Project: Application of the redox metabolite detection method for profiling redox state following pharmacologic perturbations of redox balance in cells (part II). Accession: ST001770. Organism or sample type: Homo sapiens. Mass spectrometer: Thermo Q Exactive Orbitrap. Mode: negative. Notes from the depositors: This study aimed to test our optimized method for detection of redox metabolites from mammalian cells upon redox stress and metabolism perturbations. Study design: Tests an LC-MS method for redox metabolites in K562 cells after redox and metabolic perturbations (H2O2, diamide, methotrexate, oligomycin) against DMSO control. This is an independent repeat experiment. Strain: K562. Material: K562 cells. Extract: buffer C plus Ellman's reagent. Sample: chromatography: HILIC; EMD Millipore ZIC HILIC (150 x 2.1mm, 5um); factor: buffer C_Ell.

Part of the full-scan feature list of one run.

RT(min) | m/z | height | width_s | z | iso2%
11.74 | 220.900 | 1.0e5 | 24 | - | -
11.74 | 224.916 | 7.7e4 | 22 | - | -
11.74 | 286.934 | 7.4e4 | 9 | - | -
11.74 | 177.029 | 7.0e4 | 55 | - | -
11.74 | 156.943 | 6.4e4 | 35 | - | -
11.74 | 352.969 | 6.3e4 | 15 | - | -
11.74 | 260.893 | 6.3e4 | 24 | - | -
11.74 | 201.965 | 5.6e4 | 15 | - | -
11.74 | 221.030 | 5.6e4 | 23 | - | -
11.78 | 78.959 | 9.7e5 | 22 | - | -
11.78 | 359.003 | 2.4e5 | 11 | 1 | -
11.78 | 334.958 | 2.2e5 | 10 | - | -
11.78 | 197.977 | 1.8e5 | 33 | - | -
11.78 | 343.008 | 1.5e5 | 10 | 1 | -
11.78 | 236.024 | 1.4e5 | 11 | 1 | -
11.78 | 112.988 | 1.3e5 | 9 | - | -
11.78 | 731.108 | 1.2e5 | 11 | - | -
11.78 | 562.949 | 1.2e5 | 13 | 1 | -
11.78 | 158.944 | 1.1e5 | 31 | - | -
11.78 | 279.036 | 8.1e4 | 11 | - | -
11.78 | 244.953 | 6.9e4 | 10 | - | -
11.78 | 174.041 | 6.6e4 | 61 | - | -
11.78 | 753.091 | 6.2e4 | 9 | - | -
11.80 | 409.100 | 7.8e4 | 14 | 1 | -
11.80 | 655.112 | 5.6e4 | 10 | - | -
11.82 | 305.069 | 9.5e5 | 12 | 2 | -
11.82 | 633.130 | 3.3e5 | 12 | 1 | 10
11.82 | 452.083 | 1.3e5 | 12 | 1 | -
11.82 | 313.005 | 1.2e5 | 21 | - | -
11.82 | 617.155 | 1.1e5 | 12 | - | -
11.82 | 709.126 | 1.0e5 | 11 | - | -
11.82 | 219.969 | 7.2e4 | 28 | - | -
11.82 | 264.952 | 6.4e4 | 10 | - | -
11.82 | 225.538 | 6.2e4 | 9 | - | -
11.82 | 306.067 | 6.0e4 | 11 | 2 | -
11.82 | 200.002 | 5.5e4 | 9 | - | -
11.85 | 128.035 | 1.0e6 | 9 | - | -
11.85 | 179.020 | 2.4e5 | 17 | - | -
11.85 | 293.534 | 1.4e5 | 13 | 2 | -
11.85 | 100.988 | 7.1e4 | 26 | - | -
11.85 | 275.089 | 6.5e4 | 11 | - | -
11.87 | 588.077 | 9.8e5 | 13 | 1 | 5
11.87 | 265.020 | 1.6e5 | 13 | - | -
11.89 | 377.014 | 2.9e5 | 14 | - | -
11.89 | 166.044 | 1.5e5 | 31 | - | -
11.89 | 300.951 | 7.5e4 | 5 | - | -
11.89 | 208.947 | 7.5e4 | 11 | - | -
11.89 | 558.039 | 5.6e4 | 8 | 1 | -
11.93 | 273.002 | 1.3e5 | 9 | - | -
11.93 | 186.965 | 1.3e5 | 13 | - | -
11.93 | 112.988 | 1.3e5 | 9 | - | -
11.93 | 89.991 | 7.3e4 | 13 | - | -
11.93 | 110.970 | 7.1e4 | 9 | - | -
11.93 | 610.905 | 6.6e4 | 6 | - | -
11.93 | 229.047 | 5.6e4 | 11 | - | -
11.94 | 602.921 | 3.8e5 | 8 | - | -
11.94 | 553.925 | 8.4e4 | 10 | 1 | -
11.96 | 78.959 | 6.6e5 | 7 | - | -
11.96 | 264.943 | 3.4e5 | 10 | - | -
11.96 | 261.073 | 2.9e5 | 12 | 1 | -
11.96 | 501.935 | 1.9e5 | 8 | 1 | -
11.96 | 496.989 | 1.4e5 | 13 | - | -
11.96 | 512.924 | 1.2e5 | 7 | - | -
11.96 | 561.912 | 1.1e5 | 8 | 2 | -
11.96 | 370.970 | 1.1e5 | 8 | - | -
11.96 | 158.925 | 9.3e4 | 22 | - | -
11.96 | 526.928 | 8.3e4 | 10 | - | -
11.96 | 594.928 | 8.1e4 | 9 | - | -
11.96 | 754.912 | 8.1e4 | 9 | - | -
11.96 | 700.888 | 7.7e4 | 9 | - | -
11.96 | 603.908 | 7.6e4 | 7 | - | -
11.96 | 550.923 | 7.2e4 | 8 | - | -
11.96 | 505.437 | 7.1e4 | 7 | - | -
11.96 | 176.927 | 6.4e4 | 13 | - | -
11.98 | 493.947 | 4.6e5 | 9 | 2 | -
11.98 | 282.953 | 3.4e5 | 9 | - | -
11.98 | 542.929 | 8.5e4 | 8 | - | -
11.98 | 243.018 | 8.2e4 | 8 | - | -
12.00 | 372.986 | 6.7e5 | 8 | 1 | -
12.00 | 323.029 | 5.2e5 | 13 | - | -
12.00 | 272.992 | 5.1e5 | 9 | 1 | 4
12.00 | 520.908 | 4.8e5 | 12 | 1 | 6
12.00 | 306.998 | 3.4e5 | 8 | - | -
12.00 | 442.018 | 3.4e5 | 23 | - | -
12.00 | 304.982 | 2.7e5 | 8 | - | -
12.00 | 252.960 | 1.8e5 | 15 | - | -
12.00 | 988.914 | 1.6e5 | 15 | - | -
12.00 | 247.057 | 1.4e5 | 11 | - | -
12.00 | 526.911 | 1.4e5 | 10 | 1 | 12
12.00 | 624.895 | 1.1e5 | 9 | 1 | -
12.00 | 564.915 | 8.8e4 | 9 | - | -
12.00 | 542.890 | 8.0e4 | 10 | - | -
12.00 | 302.967 | 6.1e4 | 10 | - | -
12.02 | 359.990 | 1.2e5 | 14 | - | -
12.02 | 522.942 | 8.0e4 | 16 | 1 | 48
12.03 | 143.108 | 5.3e5 | 28 | - | -
12.03 | 194.937 | 2.7e5 | 13 | - | -
12.03 | 111.020 | 1.7e5 | 22 | - | -
12.03 | 392.904 | 1.7e5 | 20 | 1 | 21
12.03 | 482.990 | 1.6e5 | 10 | - | -
